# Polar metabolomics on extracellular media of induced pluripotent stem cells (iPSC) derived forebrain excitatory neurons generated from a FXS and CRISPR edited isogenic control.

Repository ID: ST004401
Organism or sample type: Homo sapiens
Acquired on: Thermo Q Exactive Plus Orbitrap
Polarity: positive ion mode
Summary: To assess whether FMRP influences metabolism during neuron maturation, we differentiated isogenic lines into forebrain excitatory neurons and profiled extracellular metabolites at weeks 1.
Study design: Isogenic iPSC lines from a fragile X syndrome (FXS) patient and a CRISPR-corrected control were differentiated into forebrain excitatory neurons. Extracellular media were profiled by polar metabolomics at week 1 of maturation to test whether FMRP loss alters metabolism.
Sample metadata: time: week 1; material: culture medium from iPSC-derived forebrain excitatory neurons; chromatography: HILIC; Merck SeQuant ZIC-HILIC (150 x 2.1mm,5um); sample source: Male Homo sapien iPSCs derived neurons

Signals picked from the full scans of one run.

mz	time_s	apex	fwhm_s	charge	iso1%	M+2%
178.133	213	9.1e4	38	-	-	-
118.082	213	8.8e4	12	-	-	-
177.088	213	4.8e4	16	-	-	-
165.139	213	4.6e4	40	-	-	-
245.149	213	4.4e4	24	-	-	-
190.097	213	4.2e4	20	-	-	-
203.184	213	3.4e4	14	-	-	-
137.082	214	2.9e5	111	-	-	-
197.103	214	1.9e5	23	-	-	-
228.232	214	1.4e5	147	-	-	-
163.087	214	5.1e4	30	-	-	-
156.981	214	4.7e4	71	-	-	-
83.086	214	3.7e4	14	-	-	-
246.170	216	1.7e5	26	-	-	-
150.103	216	1.6e5	131	-	-	-
131.162	216	1.3e5	157	-	-	-
321.167	216	9.5e4	36	-	-	-
393.297	216	6.7e4	88	-	-	-
200.128	216	5.7e4	43	-	-	-
171.138	216	5.4e4	35	-	-	-
154.123	216	5.1e4	35	-	-	-
187.108	216	4.1e4	13	-	-	-
162.077	216	3.9e4	14	-	-	-
140.082	217	4.2e5	73	-	-	-
107.061	217	4.1e5	133	-	-	-
138.066	217	2.5e5	110	-	-	-
180.130	217	1.9e5	52	-	-	-
184.097	217	1.3e5	30	-	-	-
149.071	217	1.1e5	26	-	-	-
136.056	217	6.7e4	13	-	-	-
249.134	217	6.2e4	20	-	-	-
192.077	217	4.5e4	10	-	-	-
169.142	217	4.0e4	20	-	-	-
277.199	218	2.2e5	156	-	-	-
126.055	218	1.2e5	33	-	-	-
139.050	220	4.5e5	7	-	-	-
252.025	220	4.9e4	13	-	-	-
144.077	220	4.0e4	16	-	-	-
150.091	221	4.2e4	7	-	-	-
210.196	223	1.4e5	58	-	-	-
